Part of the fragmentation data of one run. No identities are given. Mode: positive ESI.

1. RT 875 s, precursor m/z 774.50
120.0809  9
136.0762  7
387.1824  24
404.2054  20
409.1613  100
410.1674  26
411.1726  8
416.2117  7
425.1340  12
758.2263  7

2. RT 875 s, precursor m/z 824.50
425.1359  100
426.1403  37
427.1374  13

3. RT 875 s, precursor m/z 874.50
120.0816  51
136.0762  32
398.2007  23
409.1620  51
416.2115  75
425.1369  100
426.1353  36
856.4965  22
861.4495  25
870.6140  28

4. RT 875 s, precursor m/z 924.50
86.0968  28
120.0817  70
136.0771  51
248.1246  49
288.1581  30
398.2028  29
416.2159  100
417.2139  28
702.3411  65
915.4249  30

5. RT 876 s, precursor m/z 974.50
120.0813  43
136.0771  30
147.0765  27
248.1258  35
288.1577  31
416.2135  100
702.3431  61
970.6412  27
970.8403  24
971.0204  28

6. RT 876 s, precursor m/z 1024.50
120.0811  28
136.0763  22
248.1245  32
288.1567  27
398.1998  20
416.2137  100
684.3216  19
702.3448  63
703.3378  23
1020.5207  28

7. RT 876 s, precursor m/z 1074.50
147.0762  19
248.1236  27
288.1560  32
398.1950  22
416.2123  100
417.2179  21
684.3304  18
702.3401  46
703.3410  17
815.4208  18

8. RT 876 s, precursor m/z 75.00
51.0190  5
53.0006  18
53.0382  8
59.0477  100
60.0512  9
61.0288  18
65.0359  5
69.0425  10
71.0529  5
73.0630  5

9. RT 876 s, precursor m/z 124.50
58.0645  60
59.0477  58
65.0369  54
72.0795  31
73.0627  40
79.0517  25
93.0637  29
107.0825  27
118.0833  100
121.0243  45

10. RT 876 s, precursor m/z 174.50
77.0387  25
133.0280  21
135.0456  31
145.0612  20
149.0247  48
157.0843  23
158.1536  100
163.0340  27
170.0933  26
171.1491  21

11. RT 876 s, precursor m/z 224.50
81.0706  27
93.0706  22
95.0873  28
141.0001  26
145.0989  28
149.0236  84
159.0652  46
205.1596  100
207.1672  23
209.1517  23

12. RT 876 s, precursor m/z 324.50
113.0578  18
121.1018  8
243.2086  6
279.2301  100
280.2326  16
285.1848  7
297.2401  14
302.2154  7
309.1423  8
314.3401  25

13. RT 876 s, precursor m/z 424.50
105.0690  100
121.0647  73
147.0651  18
267.1223  34
387.1786  72
388.1830  40
409.1620  65
410.1664  20
414.2990  53
415.3039  14

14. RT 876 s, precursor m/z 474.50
339.2663  17
341.0194  18
414.3012  100
415.3053  54
416.3128  17
432.3087  21
445.1216  16
450.3180  22
466.2949  13
472.3035  56

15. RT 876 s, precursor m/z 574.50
180.1009  94
301.1535  21
303.1694  100
304.1713  28
305.1806  30
410.3274  15
446.1697  15
470.2626  22
528.1761  14
557.3229  14

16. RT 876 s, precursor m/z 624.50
299.1373  30
329.1233  29
341.1252  26
602.1547  66
610.1816  38
611.2411  26
613.2910  38
615.2996  33
617.2639  100
618.2621  52

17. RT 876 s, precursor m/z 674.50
302.2160  27
651.3511  100
652.3524  51
653.3496  25
655.2144  14
657.2560  13
657.3318  24
659.3046  16
665.3091  18
671.2839  24

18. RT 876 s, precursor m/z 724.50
409.1625  78
425.1342  100
702.3467  41
703.3289  86
705.3419  27
709.2859  26
716.1805  29
717.2207  67
717.3479  38
718.2216  51

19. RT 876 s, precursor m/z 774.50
120.0814  8
387.1837  26
388.1832  8
404.2069  15
405.2142  5
409.1629  100
410.1669  29
411.1707  6
425.1363  11
763.4173  5

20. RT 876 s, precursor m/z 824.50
425.1344  100
426.1407  32
427.1380  16

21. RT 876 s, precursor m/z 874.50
120.0816  83
136.0764  58
147.0776  28
248.1267  41
398.2010  28
409.1631  39
416.2166  100
417.2144  38
425.1366  67
702.3417  47

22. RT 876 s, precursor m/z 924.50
120.0817  75
136.0778  50
147.0772  30
248.1255  41
288.1559  31
398.2021  39
416.2160  100
684.3339  30
702.3486  66
703.3542  29

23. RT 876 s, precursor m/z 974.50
120.0810  39
136.0775  30
147.0774  24
248.1260  28
288.1563  30
398.1998  23
416.2161  100
417.2179  24
702.3462  47
703.3468  24

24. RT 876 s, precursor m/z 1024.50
120.0806  27
136.0770  23
147.0757  23
248.1258  34
288.1548  33
416.2146  100
417.2184  27
702.3428  50
703.3331  28
1018.1669  31

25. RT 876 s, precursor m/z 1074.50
120.0786  19
136.0753  14
147.0760  17
248.1240  23
288.1527  34
398.1996  17
416.2140  100
417.2118  22
556.2670  15
702.3372  52

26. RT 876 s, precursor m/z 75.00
53.0009  11
53.0385  15
56.0461  6
58.0300  9
59.0474  100
61.0376  19
65.0387  5
69.0434  13
70.0664  5
72.0775  7

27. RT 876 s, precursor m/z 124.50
58.0640  49
59.0483  44
59.0707  19
65.0378  29
72.0797  23
77.0373  27
107.0661  16
114.0886  16
118.0834  100
120.0829  17

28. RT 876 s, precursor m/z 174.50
93.0662  25
135.0447  34
135.0949  26
149.0237  66
158.1009  26
158.1537  100
162.1153  27
163.0337  24
170.0973  30
171.1460  26

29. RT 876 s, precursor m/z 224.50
91.0541  22
95.0857  31
145.1001  30
147.1173  21
149.0242  100
165.0560  34
175.1484  33
195.1362  26
205.1585  77
217.1120  31

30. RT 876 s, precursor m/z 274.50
121.0288  4
149.0239  100
150.0271  10
205.0874  7
237.1727  5
256.2997  10
261.2245  5

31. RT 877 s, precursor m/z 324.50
95.0832  7
109.0989  7
113.0579  15
133.1005  9
261.2167  8
279.2297  100
280.2343  21
285.1935  8
297.2410  17
314.3397  23

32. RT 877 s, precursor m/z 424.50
105.0696  100
121.0645  82
147.0662  22
267.1239  40
387.1808  94
388.1842  43
409.1640  82
410.1648  29
414.3014  70
415.3038  19

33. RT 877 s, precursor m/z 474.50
339.2686  22
341.0186  21
414.3002  100
415.3038  52
432.3132  21
433.3080  18
445.1187  14
450.3218  22
466.2963  15
472.3009  56

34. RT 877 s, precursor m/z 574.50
180.1026  100
181.1054  14
301.1573  16
303.1718  83
304.1723  20
305.1870  39
446.1762  13
470.2618  24
558.4202  10
559.3652  11

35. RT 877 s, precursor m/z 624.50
329.1252  59
331.1408  61
341.1261  65
343.1415  68
602.1542  98
610.1827  74
613.2933  56
617.2632  92
617.3209  100
618.2665  92

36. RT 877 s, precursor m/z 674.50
302.2135  13
429.0843  13
651.3484  100
652.3502  43
653.3574  20
655.2070  14
655.2776  12
657.2811  12
658.3444  15
670.3709  14

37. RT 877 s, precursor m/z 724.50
409.1557  100
425.1347  39
702.1981  23
702.3264  26
703.3264  57
705.3345  29
716.1904  30
717.2111  67
717.3334  32
718.2166  31

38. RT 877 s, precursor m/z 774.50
120.0791  9
387.1782  23
388.1872  6
404.2094  11
409.1611  100
410.1644  28
425.1295  10
755.4087  6
758.2242  7
770.3147  8

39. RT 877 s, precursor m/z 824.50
120.0809  4
416.2143  4
425.1362  100
426.1412  30
427.1358  13

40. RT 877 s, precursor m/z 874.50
86.0944  26
120.0800  69
136.0748  64
147.0764  30
248.1241  29
398.1970  25
416.2138  100
425.1314  44
556.2722  23
702.3419  42

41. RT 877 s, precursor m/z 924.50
120.0805  48
136.0754  46
147.0767  24
248.1242  28
288.1552  28
398.2048  26
416.2145  100
417.2141  26
702.3375  40
921.9883  22

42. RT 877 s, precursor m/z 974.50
120.0809  48
136.0762  39
147.0773  30
248.1264  45
288.1565  37
398.1956  34
416.2161  100
417.2181  26
702.3466  52
968.4919  27

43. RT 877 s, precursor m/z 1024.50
120.0804  30
136.0773  22
248.1236  32
288.1564  32
398.2024  25
416.2165  100
417.2172  33
556.2656  21
702.3408  58
703.3395  21

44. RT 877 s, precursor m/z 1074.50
120.0793  20
147.0752  18
248.1236  26
288.1537  33
398.1973  22
416.2136  100
417.2175  18
556.2672  19
702.3383  49
703.3372  16

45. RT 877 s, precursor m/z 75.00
53.0014  10
53.0372  18
56.0501  15
59.0474  100
60.0469  16
61.0325  26
65.0394  7
69.0438  16
70.0632  7
72.0809  5

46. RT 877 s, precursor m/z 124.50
58.0654  73
59.0481  69
59.0727  34
65.0388  30
91.0531  47
93.0323  29
109.0095  30
118.0866  100
121.0296  31
122.0964  29

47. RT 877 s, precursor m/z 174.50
107.0852  29
135.0466  28
135.1050  22
149.0232  37
151.1072  22
152.0661  29
158.1521  100
160.0948  23
163.0395  39
170.0970  24

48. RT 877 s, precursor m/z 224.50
95.0835  20
129.0678  20
140.9981  23
149.0210  100
159.0662  36
165.0624  24
175.1485  23
191.1574  26
205.1572  38
220.1804  35

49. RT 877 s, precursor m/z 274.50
149.0220  100
150.0252  16
205.0834  9
226.1815  4
256.2990  11
261.2207  5

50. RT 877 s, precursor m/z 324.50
113.0577  13
261.2179  8
267.1894  7
279.2292  100
280.2300  18
285.2020  8
297.2406  17
309.2109  6
314.2664  8
314.3376  32

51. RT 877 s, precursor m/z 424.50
105.0680  100
121.0635  60
129.0532  10
147.0640  12
267.1206  21
387.1784  53
388.1819  22
409.1605  41
410.1666  12
414.2990  33

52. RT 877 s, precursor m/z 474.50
339.2672  15
341.0142  18
414.2998  100
415.3015  55
432.3074  26
445.1190  18
450.3143  21
466.2957  32
467.2867  16
472.3026  70

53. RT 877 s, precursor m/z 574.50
180.1010  100
181.1038  17
301.1550  13
303.1701  72
304.1743  13
305.1855  40
446.1724  8
470.2609  15
528.1731  8
546.1942  7

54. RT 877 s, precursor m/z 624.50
299.1392  39
329.1227  57
331.1421  61
341.1263  43
343.1398  59
602.1494  59
610.1818  34
617.3004  100
618.2670  30
619.3462  51

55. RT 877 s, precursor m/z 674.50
302.2143  20
651.3440  100
652.3566  39
653.2810  22
654.3384  18
655.2180  20
655.2981  19
657.3079  31
663.3019  31
665.2992  25

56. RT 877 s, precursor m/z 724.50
409.1559  100
410.1703  31
425.1335  82
703.3246  81
704.3257  42
705.3366  43
716.1833  47
717.2129  88
717.3381  30
718.2120  42

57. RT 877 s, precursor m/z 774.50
120.0797  12
387.1812  28
404.2045  13
409.1625  100
410.1649  26
416.2197  8
425.1360  17
753.3723  9
758.5785  8
760.2283  8

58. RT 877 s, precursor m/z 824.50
425.1356  100
426.1408  33
427.1369  13

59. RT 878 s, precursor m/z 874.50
120.0802  93
136.0754  62
248.1206  37
409.1593  48
416.2139  100
417.2175  40
425.1353  75
684.3447  37
702.3352  50
866.4681  34

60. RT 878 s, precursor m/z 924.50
120.0805  69
136.0747  50
248.1222  35
288.1533  31
398.1983  32
416.2126  100
417.2117  26
556.2670  26
702.3378  64
917.8256  26

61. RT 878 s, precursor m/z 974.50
120.0788  50
136.0739  41
147.0746  32
248.1226  39
288.1511  47
398.1921  33
416.2119  100
702.3362  67
703.3336  36
970.5244  35

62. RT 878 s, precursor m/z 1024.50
120.0802  29
248.1210  30
288.1535  34
398.1983  22
416.2115  100
417.2196  23
556.2701  23
702.3364  52
703.3461  23
944.4567  23

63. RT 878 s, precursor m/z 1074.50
120.0803  23
147.0768  19
248.1226  32
270.1444  19
288.1570  32
416.2147  100
417.2192  31
645.3242  19
702.3455  55
815.4180  19

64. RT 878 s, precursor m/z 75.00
53.0023  16
55.0521  5
56.0487  6
59.0485  100
60.0526  6
60.0793  7
61.0396  18
62.0178  9
69.0435  21
72.0768  10

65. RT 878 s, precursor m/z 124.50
58.0663  79
59.0493  81
65.0394  49
70.0665  32
73.0648  30
91.0571  43
93.0585  33
118.0863  100
119.0864  57
121.0311  60

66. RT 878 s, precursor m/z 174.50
73.0634  28
93.0686  40
135.0452  36
149.0236  77
155.1051  31
158.1526  100
162.1143  28
163.0387  29
163.1230  53
170.0972  39

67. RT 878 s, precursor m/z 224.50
93.0678  23
133.0973  23
149.0199  100
159.0630  40
175.1457  24
177.1264  24
193.1528  26
205.1555  73
219.1722  23
220.1809  30

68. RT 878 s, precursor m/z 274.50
149.0214  100
150.0254  11
205.0849  6
256.2956  7

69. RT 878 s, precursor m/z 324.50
113.0604  16
133.1003  9
261.2232  10
275.2045  9
279.2346  100
280.2374  25
297.2445  16
298.2591  9
314.2726  11
314.3409  25

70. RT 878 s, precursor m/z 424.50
105.0692  100
121.0642  75
147.0650  18
267.1237  39
387.1804  99
388.1853  42
409.1622  86
410.1645  26
414.3001  62
416.3148  21

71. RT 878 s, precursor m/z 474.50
339.2643  19
341.0179  19
414.3004  100
415.3048  51
429.0854  13
432.3102  26
445.1220  17
450.3162  27
466.2940  29
472.3039  42

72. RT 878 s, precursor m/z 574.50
180.1019  100
181.1066  15
301.1537  9
303.1704  59
304.1736  14
305.1862  48
306.1879  8
470.2622  17
559.3647  8
569.2927  8

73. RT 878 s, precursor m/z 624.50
299.1376  40
329.1240  60
331.1404  81
341.1229  55
343.1406  86
602.1509  69
610.1917  43
617.3291  100
618.3040  59
619.3449  77

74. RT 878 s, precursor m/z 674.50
302.2149  15
651.3412  100
652.3414  36
653.2530  25
653.3380  25
655.2115  17
657.2906  24
659.3251  22
665.3359  13
666.3109  15

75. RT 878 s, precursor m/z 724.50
409.1607  77
425.1317  50
703.2137  42
703.3307  100
715.3387  40
716.1880  47
717.2159  89
717.3602  47
718.2142  45
719.2132  49

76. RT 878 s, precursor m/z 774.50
120.0798  11
387.1790  27
404.2073  18
409.1627  100
410.1642  33
425.1402  23
758.2365  10
758.5783  10
759.2169  12
772.4090  11

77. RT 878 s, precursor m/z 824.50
120.0796  5
416.2138  5
425.1350  100
426.1383  30
427.1380  13
811.3008  4

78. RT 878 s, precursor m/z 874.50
86.0956  38
120.0802  100
136.0750  68
147.0749  32
248.1230  40
288.1527  33
398.2003  38
416.2130  78
425.1380  27
702.3407  40

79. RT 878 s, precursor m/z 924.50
120.0796  59
136.0746  45
147.0751  24
248.1231  36
288.1552  26
398.2012  33
416.2121  100
417.2114  25
702.3361  49
915.3974  27

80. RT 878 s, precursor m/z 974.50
120.0789  47
136.0742  39
147.0743  23
248.1245  27
288.1523  27
398.1949  30
416.2114  100
556.2769  24
702.3454  41
703.3478  21

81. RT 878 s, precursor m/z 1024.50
120.0798  31
136.0740  21
147.0760  24
248.1228  32
288.1518  34
398.1953  24
416.2142  100
417.2140  27
702.3347  51
703.3505  19

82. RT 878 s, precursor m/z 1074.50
120.0797  19
136.0746  15
147.0776  17
248.1231  27
288.1547  36
398.1972  23
416.2135  100
417.2191  25
702.3409  47
703.3378  15

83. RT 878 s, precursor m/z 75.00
50.0182  7
53.0019  24
53.0370  8
57.0553  20
59.0502  100
60.0466  12
60.0818  7
61.0308  16
67.0514  7
69.0470  19

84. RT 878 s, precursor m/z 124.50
58.0643  100
59.0493  67
59.0727  20
65.0380  56
73.0669  21
77.0384  36
79.0514  21
91.0563  23
92.0469  17
118.0872  90

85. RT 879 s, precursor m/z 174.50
77.0373  32
84.9574  40
93.0650  46
117.0654  41
128.0594  39
131.0641  42
135.0423  49
149.0216  74
158.1553  100
163.1221  35

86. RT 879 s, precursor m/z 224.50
91.0531  22
95.0842  24
133.0988  27
149.0221  100
159.0638  24
165.0542  21
177.1257  34
193.1583  24
205.1589  81
220.1795  26

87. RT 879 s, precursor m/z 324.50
113.0597  17
133.1023  13
261.2283  11
277.2178  13
279.2333  100
280.2375  22
293.2131  13
295.2238  14
314.3445  33
315.3493  12

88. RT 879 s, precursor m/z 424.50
105.0677  94
121.0632  71
267.1204  33
387.1763  100
388.1811  41
409.1590  96
410.1621  24
414.2964  87
415.2982  22
416.3121  29

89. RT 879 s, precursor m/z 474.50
339.2643  22
341.0166  28
414.3015  100
415.3016  64
432.3134  28
445.1189  26
450.3190  23
455.2445  23
466.2991  55
472.3035  72

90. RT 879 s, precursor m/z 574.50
180.1025  100
181.1056  16
301.1555  6
303.1717  57
304.1747  13
305.1862  55
306.1902  13
470.2634  16
528.1816  8
557.3059  9

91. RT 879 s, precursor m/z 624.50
315.1656  43
329.1227  43
331.1403  96
341.1258  55
343.1402  89
355.0660  46
602.1528  78
610.1793  63
617.3250  72
619.3475  100

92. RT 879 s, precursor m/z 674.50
651.3480  100
652.3464  57
653.2700  30
653.3442  26
655.2081  21
657.2335  32
658.3273  24
668.2112  21
669.2603  26
671.2811  24

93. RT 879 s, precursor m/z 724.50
409.1628  63
425.1377  46
703.3320  100
704.3272  59
708.4318  50
715.3316  69
717.2170  77
717.3490  75
718.2184  40
722.4118  48

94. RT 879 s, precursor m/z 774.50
120.0807  22
136.0764  20
409.1618  100
410.1656  31
425.1296  25
753.3768  18
756.4277  19
758.2379  22
759.4308  19
767.4828  18

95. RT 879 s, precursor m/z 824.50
120.0799  12
136.0744  8
248.1206  5
416.2131  10
425.1337  100
426.1356  36
427.1348  14
702.3422  6
811.3105  8
815.4151  6

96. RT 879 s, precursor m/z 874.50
86.0949  35
120.0790  98
136.0741  71
147.0746  29
248.1237  31
398.1965  31
416.2118  100
684.3223  31
702.3394  60
854.4549  29

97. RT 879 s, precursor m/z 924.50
86.0955  27
120.0792  59
136.0746  45
147.0748  26
248.1227  35
288.1511  28
398.1967  29
416.2118  100
556.2708  26
702.3365  48

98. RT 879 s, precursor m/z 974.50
120.0788  43
136.0733  36
147.0744  27
248.1227  40
288.1514  37
416.2132  100
702.3306  53
968.6549  22
970.7821  26
971.0466  23

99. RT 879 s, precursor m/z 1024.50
120.0790  32
136.0754  27
147.0752  20
248.1239  32
288.1528  39
398.1951  24
416.2123  100
417.2129  25
702.3365  49
1022.8532  28

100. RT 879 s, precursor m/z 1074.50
120.0794  20
136.0752  18
147.0752  18
248.1228  26
288.1537  40
398.1978  22
416.2124  100
417.2119  31
702.3347  47
703.3334  20

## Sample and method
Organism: Homo sapiens
Acquired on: TripleTOF 5600+
Study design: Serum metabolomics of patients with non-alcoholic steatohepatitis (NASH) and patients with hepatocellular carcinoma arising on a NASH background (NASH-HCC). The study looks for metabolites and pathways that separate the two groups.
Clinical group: NASH with hepatocellular carcinoma
Method: SWATH positive mode
Material: serum
Study: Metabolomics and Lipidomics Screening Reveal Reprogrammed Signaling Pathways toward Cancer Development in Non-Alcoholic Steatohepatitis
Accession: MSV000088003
